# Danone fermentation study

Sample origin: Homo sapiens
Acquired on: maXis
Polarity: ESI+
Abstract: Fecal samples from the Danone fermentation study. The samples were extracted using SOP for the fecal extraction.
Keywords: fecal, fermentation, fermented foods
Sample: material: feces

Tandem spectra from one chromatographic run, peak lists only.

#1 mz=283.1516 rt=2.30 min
strong (>30%): 283.152
medium (5-30%): 172.059 212.131 265.144 281.133
weak (<5%): 105.033 144.064 209.121 254.046 269.112

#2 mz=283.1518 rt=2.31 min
strong (>30%): 283.152
medium (5-30%): 265.142 281.142
weak (<5%): 160.053 162.090 207.048 236.144 258.045 259.084 266.141

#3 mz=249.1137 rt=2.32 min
strong (>30%): 249.112
medium (5-30%): 84.079 143.090 155.118 171.077 182.080 203.069 213.131 225.089 229.201

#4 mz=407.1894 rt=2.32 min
strong (>30%): 407.191
medium (5-30%): 349.181
weak (<5%): 161.064 167.069 197.079 233.068 237.115 256.738 349.140 350.184

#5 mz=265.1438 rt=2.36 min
strong (>30%): 265.141
medium (5-30%): 111.047 121.063 131.086 133.092 149.058 165.095 189.090 193.084 247.141

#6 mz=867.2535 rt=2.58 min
strong (>30%): 156.010 249.113 285.019 287.017
medium (5-30%): 181.049 197.129 267.122 286.021 605.209 639.201

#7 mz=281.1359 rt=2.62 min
strong (>30%): 281.136
medium (5-30%): 165.093
weak (<5%): 85.102 139.037 149.060 165.055 177.105 221.119 250.087 265.151

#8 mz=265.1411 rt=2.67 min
strong (>30%): 265.139
medium (5-30%): 105.034 105.068 107.081 131.083 137.100 147.117 181.048 197.014 200.047

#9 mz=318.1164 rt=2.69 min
strong (>30%): 149.059 150.064
medium (5-30%): 105.034 143.117 158.116 173.123 207.106 272.107 275.098 318.114

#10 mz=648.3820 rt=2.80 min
strong (>30%): 337.106 631.352 648.382
medium (5-30%): 89.060 125.058 133.085 177.116 181.048 338.111 632.358

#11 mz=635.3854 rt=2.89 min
strong (>30%): 89.059 133.087 177.113 635.389
medium (5-30%): 221.140 265.165 291.122 309.189 321.129 353.214

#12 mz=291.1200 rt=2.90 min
strong (>30%): 291.120
medium (5-30%): 83.086 245.108
weak (<5%): 105.032 113.064 154.052 162.099 197.114 207.181 265.039

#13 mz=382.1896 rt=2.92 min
strong (>30%): 382.190
medium (5-30%): 379.681
weak (<5%): 89.060 133.085 230.116 252.134 347.167 349.186 371.204 380.183

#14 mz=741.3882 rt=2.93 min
strong (>30%): 741.388
weak (<5%): 89.060 133.086 155.071 399.195 720.411 721.417 737.437 738.444 739.419

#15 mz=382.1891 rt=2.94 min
strong (>30%): 382.191
medium (5-30%): 89.060 133.089 211.097 248.134 371.193 371.700 379.683 380.178
weak (<5%): 380.240

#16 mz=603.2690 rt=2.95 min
strong (>30%): 245.070 263.080 415.164
medium (5-30%): 227.059 416.168
weak (<5%): 433.174

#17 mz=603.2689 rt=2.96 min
strong (>30%): 245.070 263.080 415.164
medium (5-30%): 227.059 416.167 433.175
weak (<5%): 209.048

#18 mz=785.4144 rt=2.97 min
strong (>30%): 785.415
weak (<5%): 89.059 133.087 177.115 599.278 764.441 765.435 781.459 782.465 783.453

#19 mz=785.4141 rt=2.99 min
strong (>30%): 785.415
medium (5-30%): 781.464
weak (<5%): 497.161 548.191 599.266 600.276 764.429 782.466 783.297 783.465

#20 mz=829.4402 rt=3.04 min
strong (>30%): 829.440
weak (<5%): 89.060 133.087 177.108 348.183 501.207 502.220 825.485 826.492 827.484

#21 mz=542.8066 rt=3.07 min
strong (>30%): 89.059 133.085 534.295 534.797
medium (5-30%): 177.113 261.131 349.183 523.306 523.808 535.294

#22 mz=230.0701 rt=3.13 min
strong (>30%): 105.034 215.022 230.070
medium (5-30%): 149.060 150.063 160.991 179.003 197.012 207.054 225.066

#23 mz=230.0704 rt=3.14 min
strong (>30%): 105.033 230.071
medium (5-30%): 106.038 149.060 150.063 163.027 178.999 197.012 212.096 215.022

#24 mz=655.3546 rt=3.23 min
strong (>30%): 652.345 655.354
medium (5-30%): 89.060 133.087 177.113 437.239 644.361 644.861 652.857 653.344

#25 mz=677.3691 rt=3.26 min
strong (>30%): 89.060 133.085 674.357 674.865 677.367
medium (5-30%): 177.111 365.132 666.372 666.879 675.369

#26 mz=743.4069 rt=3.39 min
strong (>30%): 740.922 741.422 743.406
medium (5-30%): 89.059 133.085 177.112 732.416 732.916 733.418 740.397

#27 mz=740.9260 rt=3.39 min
strong (>30%): 89.060 133.085 729.934 732.418 732.914 740.918
medium (5-30%): 177.114 730.440 738.452 738.953

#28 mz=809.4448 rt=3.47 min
strong (>30%): 806.960 809.446
medium (5-30%): 89.058 133.086 393.217 525.285 798.455 798.957 806.437 807.468

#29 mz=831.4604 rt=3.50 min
strong (>30%): 828.976 829.478 831.460
medium (5-30%): 133.086 177.113 180.102 481.271 820.471 820.967 828.450

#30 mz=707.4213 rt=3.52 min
strong (>30%): 89.059 133.085 177.112 283.173 327.204 365.138 415.255 705.373
medium (5-30%): 349.182 371.228

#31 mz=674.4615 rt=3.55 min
strong (>30%): 430.332 431.335
medium (5-30%): 89.061 133.085 337.101 365.136 448.347 449.347
weak (<5%): 432.338

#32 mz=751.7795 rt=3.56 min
strong (>30%): 89.060 133.086 177.112
medium (5-30%): 116.068 175.094 283.174 305.157 393.207 503.302 749.389

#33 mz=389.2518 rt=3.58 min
strong (>30%): 389.251
medium (5-30%): 143.090 371.255 387.262
weak (<5%): 124.075 125.058 149.099 353.239 354.327 387.308

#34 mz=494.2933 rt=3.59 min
strong (>30%): 396.324 414.336 415.339 494.297
medium (5-30%): 397.331 416.344 474.360 491.275 492.261 492.368

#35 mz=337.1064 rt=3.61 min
strong (>30%): 337.104
medium (5-30%): 335.185
weak (<5%): 105.030 146.107 193.082 257.073 261.959 266.135 300.231 335.240

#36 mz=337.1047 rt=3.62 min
strong (>30%): 337.105
medium (5-30%): 335.184
weak (<5%): 335.116

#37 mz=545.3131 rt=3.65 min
strong (>30%): 297.160 337.105 421.233 545.311
medium (5-30%): 233.078 271.147 298.168 338.111 406.216 420.230

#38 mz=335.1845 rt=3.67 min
strong (>30%): 335.182
weak (<5%): 106.038 125.094 149.059 150.062 183.068 208.102 317.169 317.216 333.175

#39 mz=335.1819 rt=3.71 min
strong (>30%): 335.183
weak (<5%): 149.059 150.063 193.832 272.082 299.165 317.203 333.086 333.175 333.204

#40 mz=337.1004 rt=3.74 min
strong (>30%): 337.105
medium (5-30%): 167.069 335.184
weak (<5%): 107.084 121.068 204.104 251.126 301.142 335.143 335.239

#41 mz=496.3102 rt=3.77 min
strong (>30%): 398.343 496.311
medium (5-30%): 161.131 227.128 305.157 380.331 416.354 475.254 493.285 494.309

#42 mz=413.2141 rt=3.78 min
strong (>30%): 413.214
medium (5-30%): 411.197
weak (<5%): 124.078 171.115 305.173 309.161 379.172 380.258 395.200 411.271

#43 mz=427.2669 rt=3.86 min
strong (>30%): 427.264
medium (5-30%): 99.044 227.126 253.199 371.258 425.222 425.282
weak (<5%): 149.133 165.091 385.233

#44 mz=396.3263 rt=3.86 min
strong (>30%): 396.327
weak (<5%): 81.070 131.086 143.107 149.063 189.133 277.231 377.232 379.294 394.228

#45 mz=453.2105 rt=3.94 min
strong (>30%): 451.262 453.211
medium (5-30%): 147.115 195.100 209.079 210.091 237.162 291.154 451.311
weak (<5%): 175.096

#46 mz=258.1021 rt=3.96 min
strong (>30%): 197.013 215.024 258.101
medium (5-30%): 105.033 160.991 163.076 164.079 179.003 197.082 206.088

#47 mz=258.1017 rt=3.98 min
strong (>30%): 163.074 197.011 215.023 258.103
medium (5-30%): 105.033 145.069 164.081 179.000 197.084 206.088

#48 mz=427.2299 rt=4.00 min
strong (>30%): 427.229
medium (5-30%): 84.082 211.093 217.146 303.186 425.212
weak (<5%): 156.107 169.122 183.101 406.310

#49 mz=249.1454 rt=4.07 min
strong (>30%): 249.148
medium (5-30%): 81.063 91.051 163.108 197.013 203.180 206.052 210.108 223.165 227.983

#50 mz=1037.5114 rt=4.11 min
strong (>30%): 501.250 502.251 519.260 520.263
medium (5-30%): 381.208 399.217 405.206 423.216 441.228 459.237

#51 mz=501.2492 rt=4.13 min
strong (>30%): 261.112 363.195 405.208 501.251
medium (5-30%): 221.093 265.140 273.118 289.181 321.145 424.229

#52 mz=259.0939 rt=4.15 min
strong (>30%): 259.096
weak (<5%): 81.072 106.038 143.104 154.075 197.092 205.124 217.080 218.123 246.117

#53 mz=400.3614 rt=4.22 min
strong (>30%): 398.342 400.359

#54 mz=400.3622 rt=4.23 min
strong (>30%): 398.342 400.358
weak (<5%): 398.227 398.272

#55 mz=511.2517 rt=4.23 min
strong (>30%): 511.252
medium (5-30%): 125.099 180.075 221.126 267.119 323.149 433.336 508.282 509.270 509.331

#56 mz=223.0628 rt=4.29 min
strong (>30%): 223.061
medium (5-30%): 112.991 133.054 183.087 191.002 202.111 207.038 209.010 211.101 212.017

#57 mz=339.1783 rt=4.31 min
strong (>30%): 337.104
medium (5-30%): 339.180

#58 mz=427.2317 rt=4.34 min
strong (>30%): 427.232
medium (5-30%): 95.090 155.102 215.132 227.121 373.281 407.281 409.219 411.240 425.250

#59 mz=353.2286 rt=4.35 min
strong (>30%): 351.215 353.230
weak (<5%): 83.085 95.090 159.056 159.123 165.128 204.804 256.160 317.183

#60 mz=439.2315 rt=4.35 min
strong (>30%): 439.230
medium (5-30%): 130.085 163.120 177.169 303.165 405.259 423.260 437.161 437.252 437.295

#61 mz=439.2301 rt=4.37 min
strong (>30%): 439.232
medium (5-30%): 84.081 211.133 239.172 401.300 403.271 419.241 437.219 437.255 437.295

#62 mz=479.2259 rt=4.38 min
strong (>30%): 479.227
medium (5-30%): 133.064 165.090 249.107 259.058 372.189 416.205 477.210 477.288 477.324

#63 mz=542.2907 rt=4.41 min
strong (>30%): 162.113 542.291
medium (5-30%): 163.116 483.215

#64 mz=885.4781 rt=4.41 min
strong (>30%): 443.242 444.245
medium (5-30%): 407.224 425.229 445.252

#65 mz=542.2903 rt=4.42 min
strong (>30%): 162.112
medium (5-30%): 163.117 483.221 542.291

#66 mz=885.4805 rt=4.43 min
strong (>30%): 429.250 443.238
medium (5-30%): 159.081 403.335 407.217 445.246 447.246 469.234 485.208 594.673

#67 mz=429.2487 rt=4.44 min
strong (>30%): 427.267 429.248
medium (5-30%): 97.105 99.082 151.112 153.092 393.222 395.234 411.240 413.254

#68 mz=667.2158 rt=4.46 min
strong (>30%): 337.105 353.099
medium (5-30%): 337.200 338.109 353.230 354.106
weak (<5%): 351.209 353.198 665.343 665.394

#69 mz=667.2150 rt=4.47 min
strong (>30%): 337.105 353.101 353.230
medium (5-30%): 338.112 354.100 366.141 645.077 665.335 665.379 665.416

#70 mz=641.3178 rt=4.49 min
strong (>30%): 301.159 516.232 517.237 641.317
medium (5-30%): 328.142 329.150 429.166 430.165 431.186 639.309

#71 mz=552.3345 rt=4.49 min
strong (>30%): 516.312 534.332 549.303 549.374 552.337
medium (5-30%): 337.102 395.297 536.341 550.332 550.374

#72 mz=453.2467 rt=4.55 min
strong (>30%): 453.244
medium (5-30%): 135.123 163.147 209.107 211.096 227.127 299.235 397.316 398.311 451.260

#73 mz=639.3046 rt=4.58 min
strong (>30%): 301.157 516.229 637.326 639.308
medium (5-30%): 337.102 353.191 429.167 431.176 636.375 637.294

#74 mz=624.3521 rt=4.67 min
strong (>30%): 337.105 624.355
medium (5-30%): 309.170 338.106 621.285 621.331 621.366 622.029 622.287 622.393

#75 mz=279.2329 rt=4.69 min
strong (>30%): 279.233
medium (5-30%): 81.069 95.084 99.078 109.101 123.115 133.103 149.129 261.217 277.177

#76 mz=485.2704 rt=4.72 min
strong (>30%): 162.113 485.267
medium (5-30%): 85.065 163.116 296.167 342.170 407.326 426.200
weak (<5%): 149.097 483.286

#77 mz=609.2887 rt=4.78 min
strong (>30%): 609.292
medium (5-30%): 209.080 291.180 337.103 338.104 366.147 423.207 606.342 607.270 607.314

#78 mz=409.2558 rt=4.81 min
strong (>30%): 409.258
medium (5-30%): 223.086 231.209 407.239 407.279
weak (<5%): 121.102 232.136 255.120 277.205 287.237

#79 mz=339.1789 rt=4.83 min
strong (>30%): 337.104
medium (5-30%): 339.176

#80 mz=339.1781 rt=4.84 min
strong (>30%): 337.104
medium (5-30%): 337.235 339.178

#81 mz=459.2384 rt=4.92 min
strong (>30%): 169.095 183.087 183.099 327.186 367.228 423.218 441.229 457.264 457.324 459.232

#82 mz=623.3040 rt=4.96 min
strong (>30%): 623.306
medium (5-30%): 435.198 437.219 621.416
weak (<5%): 209.077 211.090 233.079 337.102 621.285 621.351

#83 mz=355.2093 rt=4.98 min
strong (>30%): 355.210
medium (5-30%): 107.084 135.118 145.098 149.058 256.141 273.189 309.253 337.249 353.230

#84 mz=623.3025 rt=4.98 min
strong (>30%): 623.304
medium (5-30%): 159.115 292.118 307.190 337.104 435.195 608.346 621.330 621.373 621.413

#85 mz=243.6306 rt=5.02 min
strong (>30%): 85.105 176.001 193.037 203.151 216.113 223.117 224.128 232.128 234.089 241.125

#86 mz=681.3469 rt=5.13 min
strong (>30%): 337.104 365.137 681.345
medium (5-30%): 338.114 366.140 367.233 381.128 437.221 679.364 679.456

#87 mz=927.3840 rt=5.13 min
strong (>30%): 867.369 923.011 927.381
medium (5-30%): 247.145 247.929 365.213 491.303 511.323 868.363 924.011

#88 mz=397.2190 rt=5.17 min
strong (>30%): 397.218
medium (5-30%): 115.084 163.106 395.161 395.234
weak (<5%): 277.143 288.124 306.695 371.184 395.331

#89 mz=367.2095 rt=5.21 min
strong (>30%): 365.136 367.209
medium (5-30%): 249.146 365.188 365.229

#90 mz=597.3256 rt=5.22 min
strong (>30%): 597.325
medium (5-30%): 595.316
weak (<5%): 213.111 227.126 291.193 337.100 353.199 594.312 594.408 595.195

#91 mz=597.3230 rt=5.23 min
strong (>30%): 597.324
medium (5-30%): 595.308
weak (<5%): 125.099 189.092 209.154 288.302 407.203 559.333 594.338 595.247

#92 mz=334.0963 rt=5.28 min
strong (>30%): 149.060
medium (5-30%): 105.033 150.063 334.096

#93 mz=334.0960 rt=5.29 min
strong (>30%): 149.059
medium (5-30%): 105.033 150.063 334.097

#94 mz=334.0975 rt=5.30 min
strong (>30%): 149.059
medium (5-30%): 105.033 150.062 334.096

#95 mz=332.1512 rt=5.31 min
strong (>30%): 149.059
medium (5-30%): 105.033 150.063

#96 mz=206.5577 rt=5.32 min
strong (>30%): 105.033 165.114
medium (5-30%): 83.062 106.041 164.072 179.002 195.049 196.120 197.013 204.056

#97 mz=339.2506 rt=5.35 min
strong (>30%): 337.105
medium (5-30%): 339.251

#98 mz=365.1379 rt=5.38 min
strong (>30%): 365.135
weak (<5%): 81.069 123.054 129.076 134.862 163.097 229.123 262.167 349.239 363.218

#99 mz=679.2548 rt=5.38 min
strong (>30%): 337.104 365.136
medium (5-30%): 338.105 365.233 366.140 367.136 367.247 677.449
weak (<5%): 363.236

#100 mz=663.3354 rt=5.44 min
strong (>30%): 337.105 337.237 663.340
medium (5-30%): 233.080 261.099 338.109 349.201 353.100 475.230
weak (<5%): 249.108

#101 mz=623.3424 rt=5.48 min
strong (>30%): 623.340
medium (5-30%): 337.108 338.111 365.136 435.232 437.215 621.352
weak (<5%): 209.112 211.096 307.153

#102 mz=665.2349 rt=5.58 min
strong (>30%): 337.105 351.121
medium (5-30%): 338.109 352.119 353.124
weak (<5%): 663.365

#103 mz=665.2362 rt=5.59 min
strong (>30%): 337.105 351.121
medium (5-30%): 335.220 337.239 338.107 352.124 353.129 663.336
weak (<5%): 663.425

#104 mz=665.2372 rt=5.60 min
strong (>30%): 337.105 351.120
medium (5-30%): 338.109 352.124
weak (<5%): 663.428

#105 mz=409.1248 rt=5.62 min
strong (>30%): 129.071 195.151 233.094 334.247 349.203 390.256 391.332 393.315 407.145 407.273

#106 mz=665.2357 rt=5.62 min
strong (>30%): 337.104 351.119
medium (5-30%): 337.237 338.108 351.071 352.122 357.143 662.439 663.326 663.418

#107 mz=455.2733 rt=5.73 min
strong (>30%): 155.010 173.022 229.048 313.276 455.277
medium (5-30%): 97.099 282.278 381.245 436.285 453.320

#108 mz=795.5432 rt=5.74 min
strong (>30%): 795.549
medium (5-30%): 171.104 209.115 481.287 566.313 642.833 791.056 792.495 793.428
weak (<5%): 367.172

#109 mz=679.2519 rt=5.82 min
strong (>30%): 337.105 365.137
medium (5-30%): 338.109 366.139

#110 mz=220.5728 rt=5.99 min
strong (>30%): 105.034 163.075 197.012 209.065 215.023
medium (5-30%): 87.864 148.046 151.992 160.993 179.001

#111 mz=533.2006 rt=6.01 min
strong (>30%): 362.128
medium (5-30%): 105.033 163.075 301.111 363.131 399.111 503.142 504.145 521.151
weak (<5%): 215.023

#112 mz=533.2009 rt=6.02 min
strong (>30%): 362.127
medium (5-30%): 105.034 163.075 363.131 399.111 503.137 521.147
weak (<5%): 197.011

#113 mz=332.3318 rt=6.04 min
strong (>30%): 119.086 149.061 332.330
medium (5-30%): 97.101 105.031 150.062 212.239 214.254 295.228 313.272

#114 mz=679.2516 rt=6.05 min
strong (>30%): 365.136
medium (5-30%): 337.105 366.140
weak (<5%): 338.109

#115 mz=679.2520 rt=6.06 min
strong (>30%): 365.136
medium (5-30%): 337.104 338.108 366.141

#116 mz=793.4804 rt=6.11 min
strong (>30%): 791.002 791.501 793.476
medium (5-30%): 133.087 177.111 247.208
weak (<5%): 89.061 221.141 291.231 789.524

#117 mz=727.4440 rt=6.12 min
strong (>30%): 724.959 725.461 727.436
medium (5-30%): 89.060 133.085 177.112 247.206
weak (<5%): 221.139 291.231 716.445

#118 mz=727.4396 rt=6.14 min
strong (>30%): 724.959 725.463 727.436
medium (5-30%): 89.059 133.085 177.113
weak (<5%): 221.136 247.206 716.445 716.948
